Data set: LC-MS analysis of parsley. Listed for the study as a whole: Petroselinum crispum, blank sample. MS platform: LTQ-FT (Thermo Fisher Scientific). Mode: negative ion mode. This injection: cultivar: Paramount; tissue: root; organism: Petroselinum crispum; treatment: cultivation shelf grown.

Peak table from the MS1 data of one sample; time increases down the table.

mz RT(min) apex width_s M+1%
1127.7908 45.66 1.4e6 29 33
1409.3647 45.66 4.9e5 23 114
868.2172 45.66 3.3e5 27 73
563.1400 45.69 3.9e6 36 27
609.1451 45.73 7.4e6 40 25
991.2742 45.77 5.9e5 20 52
579.2087 45.80 2.6e5 15 27
625.2136 45.80 1.1e5 15 33
383.1347 45.83 8.3e4 20 25
611.1981 45.86 9.6e4 15 29
429.1405 45.86 7.5e4 20 23
1021.2847 45.95 1.5e5 20 46
413.1454 46.02 7.4e4 18 25
1157.3024 46.09 1.3e5 17 50
1203.3067 46.13 9.3e4 15 57
593.2089 46.13 7.9e4 18 28
639.1554 46.17 2.3e6 15 24
593.1509 46.17 6.9e5 15 25
1233.3171 46.17 4.8e5 13 57
703.2816 46.17 1.9e5 15 34
656.1464 46.17 1.2e5 18 28
1187.3127 46.17 1.2e5 13 56
489.1978 46.35 8.6e4 16 23
687.2283 46.58 5.0e6 15 32
1375.4719 46.58 8.4e4 13 85
701.2084 46.58 7.7e4 19 39
722.1932 46.58 7.4e4 19 35
639.1556 46.61 1.9e6 17 25
593.1506 46.61 1.6e6 17 26
1187.3129 46.61 5.2e5 13 66
1281.3902 46.61 4.6e5 13 62
1233.3188 46.61 3.5e5 13 60
656.1467 46.61 1.3e5 17 29
1073.3745 46.64 1.0e5 12 57
479.2136 46.72 2.3e5 14 20
613.2139 46.75 9.5e4 29 27
789.2251 46.78 9.4e4 33 37
563.1772 46.81 1.9e5 13 25
463.2551 46.81 7.5e4 11 21
1243.3036 46.87 9.4e4 16 66
974.2171 46.98 1.1e5 14 95
649.1400 47.02 8.2e6 18 29
605.1508 47.02 1.4e6 18 24
1299.2920 47.02 8.7e5 14 63
541.1561 47.02 8.4e5 16 24
1191.3083 47.02 2.4e5 14 62
1299.7937 47.02 7.6e4 12 43
647.1826 47.06 1.3e5 18 29
593.1878 47.13 1.2e5 16 30
617.2240 47.13 9.3e4 15 29
1107.2853 47.13 7.4e4 16 62
417.1766 47.28 9.2e4 14 20
687.2284 47.38 7.4e5 20 29
431.0982 47.41 6.6e5 14 18
863.2045 47.41 8.5e4 12 46
1081.2485 47.41 7.9e4 23 -
773.2287 47.44 1.1e6 14 36
727.2238 47.44 2.3e5 16 35
735.2136 47.48 4.5e5 12 32
898.3640 47.51 9.6e4 13 46
955.3249 47.55 1.9e5 18 42
467.2135 47.58 2.7e5 14 21
1117.3642 47.62 1.6e5 12 54
813.3090 47.62 1.5e5 14 38
643.0971 47.67 4.1e5 19 26
651.1552 47.71 2.7e6 17 24
741.2038 47.71 7.9e4 15 29
605.1508 47.75 3.6e6 26 25
649.6418 47.75 7.1e5 15 -
1065.3114 47.79 1.1e5 14 55
1115.2899 47.83 7.8e4 11 51
843.1054 47.87 9.5e4 46 -
649.1244 47.87 8.7e4 34 -
1120.6249 47.87 8.4e4 31 -
649.1399 47.90 1.5e7 43 -
614.7454 47.90 8.2e4 44 -
1299.2326 47.94 2.2e5 31 -
561.1988 47.94 7.7e4 44 -
562.9562 47.97 9.2e4 44 -
1299.2889 48.01 4.4e6 26 66
517.7198 48.01 1.0e5 44 -
962.2552 48.04 1.0e5 41 -
964.8375 48.04 1.0e5 41 -
1299.7923 48.08 8.7e5 36 47
750.2115 48.08 7.9e4 41 -
519.2150 48.08 7.4e4 36 48
974.2144 48.15 3.3e6 36 98
650.1429 48.19 3.9e6 43 -
778.1837 48.27 7.9e4 50 34
1065.3118 48.31 1.3e5 16 58
989.2221 48.43 2.1e5 15 101
1329.3034 48.46 3.9e5 18 71
1004.2277 48.50 1.4e5 15 94
485.1667 48.53 1.4e5 15 23
1048.2427 48.53 7.8e4 27 51
923.2992 48.56 8.3e4 20 52
1359.3134 48.83 7.8e5 21 66
635.1616 48.83 6.8e5 39 29
1107.2854 48.83 1.9e5 13 46
383.1348 48.83 8.5e4 19 17
